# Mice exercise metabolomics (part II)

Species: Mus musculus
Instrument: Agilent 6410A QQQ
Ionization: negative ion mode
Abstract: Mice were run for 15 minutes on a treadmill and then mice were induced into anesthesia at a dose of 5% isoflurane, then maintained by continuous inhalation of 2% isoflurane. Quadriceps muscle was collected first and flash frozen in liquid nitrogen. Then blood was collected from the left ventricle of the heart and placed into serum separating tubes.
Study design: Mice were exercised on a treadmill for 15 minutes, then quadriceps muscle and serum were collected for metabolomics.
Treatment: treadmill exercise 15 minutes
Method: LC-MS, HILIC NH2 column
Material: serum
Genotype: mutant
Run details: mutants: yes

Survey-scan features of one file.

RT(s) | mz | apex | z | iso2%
1787 | 174.958 | 1.2e3 | - | -
1787 | 314.908 | 1.0e3 | - | -
1788 | 209.938 | 1.5e3 | - | -
1788 | 235.184 | 1.2e3 | - | -
1788 | 262.064 | 8.6e2 | - | -
1789 | 211.936 | 8.2e2 | - | -
1789 | 744.956 | 7.8e2 | - | -
1790 | 285.102 | 2.4e3 | - | -
1790 | 195.814 | 1.6e3 | - | -
1790 | 274.054 | 1.6e3 | - | -
1790 | 115.077 | 1.4e3 | - | -
1790 | 725.997 | 1.4e3 | - | -
1790 | 124.010 | 9.2e2 | - | -
1790 | 271.087 | 8.5e2 | - | -
1793 | 136.939 | 1.4e3 | - | -
1793 | 177.042 | 1.0e3 | - | -
1793 | 199.807 | 1.0e3 | - | -
1793 | 345.092 | 9.2e2 | - | -
1794 | 248.044 | 1.4e3 | - | -
1795 | 272.885 | 1.8e3 | - | -
1795 | 209.070 | 9.7e2 | - | -
1795 | 173.959 | 9.4e2 | - | -
1797 | 790.538 | 9.5e2 | - | -
1797 | 332.918 | 8.5e2 | - | -
1798 | 364.891 | 1.1e3 | - | -
1798 | 280.991 | 8.9e2 | - | -
1798 | 806.990 | 8.7e2 | - | -
1799 | 287.915 | 1.4e3 | - | -
1799 | 129.094 | 8.3e2 | - | -
1800 | 115.081 | 1.6e3 | - | -
1801 | 312.912 | 1.8e3 | - | -
1801 | 227.205 | 1.6e3 | - | -
1802 | 738.502 | 8.0e2 | 1 | -
1803 | 258.924 | 2.6e3 | - | -
1803 | 327.020 | 8.1e2 | - | -
1804 | 195.816 | 1.7e3 | - | -
1804 | 325.026 | 1.4e3 | - | -
1805 | 208.075 | 1.8e3 | - | -
1805 | 314.907 | 9.7e2 | - | -
1805 | 271.087 | 8.8e2 | - | -
1806 | 134.897 | 1.8e3 | - | -
1807 | 285.105 | 2.7e3 | - | -
1807 | 326.027 | 8.8e2 | - | -
1808 | 129.097 | 9.0e2 | - | -
1808 | 292.897 | 8.6e2 | - | -
1808 | 330.979 | 8.4e2 | - | -
1809 | 234.928 | 1.6e3 | - | -
1811 | 284.270 | 9.4e2 | - | -
1811 | 180.993 | 8.6e2 | - | -
1813 | 209.938 | 1.6e3 | - | -
1814 | 214.917 | 1.0e3 | - | -
1817 | 130.996 | 8.6e2 | - | -
1817 | 250.982 | 8.1e2 | - | -
1818 | 174.958 | 1.1e3 | - | -
1818 | 287.913 | 1.1e3 | - | -
1821 | 171.142 | 1.7e3 | - | -
1821 | 417.075 | 1.4e3 | - | -
1821 | 230.989 | 8.5e2 | - | -
1822 | 234.007 | 8.8e2 | - | -
1822 | 345.095 | 8.7e2 | - | -
1822 | 329.097 | 8.4e2 | - | -
1822 | 262.064 | 8.2e2 | - | -
1823 | 339.038 | 1.3e3 | - | -
1823 | 713.495 | 8.6e2 | - | -
1824 | 143.111 | 1.6e3 | - | -
1824 | 115.079 | 1.2e3 | - | -
1825 | 261.060 | 3.1e3 | - | -
1825 | 287.918 | 1.1e3 | - | -
1826 | 330.921 | 1.3e3 | - | -
1827 | 235.185 | 1.3e3 | - | -
1827 | 199.807 | 1.1e3 | - | -
1830 | 230.993 | 8.3e2 | - | -
1831 | 193.057 | 2.0e3 | - | -
1834 | 312.910 | 1.7e3 | - | -
1834 | 209.937 | 1.6e3 | - | -
1834 | 744.955 | 8.1e2 | - | -
1835 | 364.890 | 9.9e2 | - | -
1835 | 644.961 | 8.6e2 | - | -
1836 | 194.908 | 2.7e3 | - | -
1836 | 115.078 | 1.1e3 | - | -
1837 | 177.043 | 1.0e3 | - | -
1837 | 124.011 | 8.4e2 | - | -
1837 | 214.916 | 8.2e2 | - | -
1838 | 234.009 | 1.0e3 | - | -
1840 | 288.913 | 3.8e3 | - | -
1840 | 248.048 | 1.8e3 | - | -
1841 | 280.992 | 1.0e3 | - | -
1842 | 330.923 | 1.3e3 | - | -
1843 | 194.910 | 2.3e3 | - | -
1843 | 209.072 | 1.0e3 | - | -
1845 | 208.075 | 1.9e3 | - | -
1845 | 234.926 | 1.7e3 | - | -
1845 | 314.908 | 1.0e3 | - | -
1846 | 250.045 | 7.9e2 | - | -
1847 | 208.077 | 1.8e3 | - | -
1847 | 134.900 | 1.5e3 | - | -
1847 | 173.962 | 1.1e3 | - | -
1847 | 174.960 | 1.0e3 | - | -
1847 | 199.810 | 8.4e2 | - | -
1848 | 176.048 | 3.0e3 | - | -
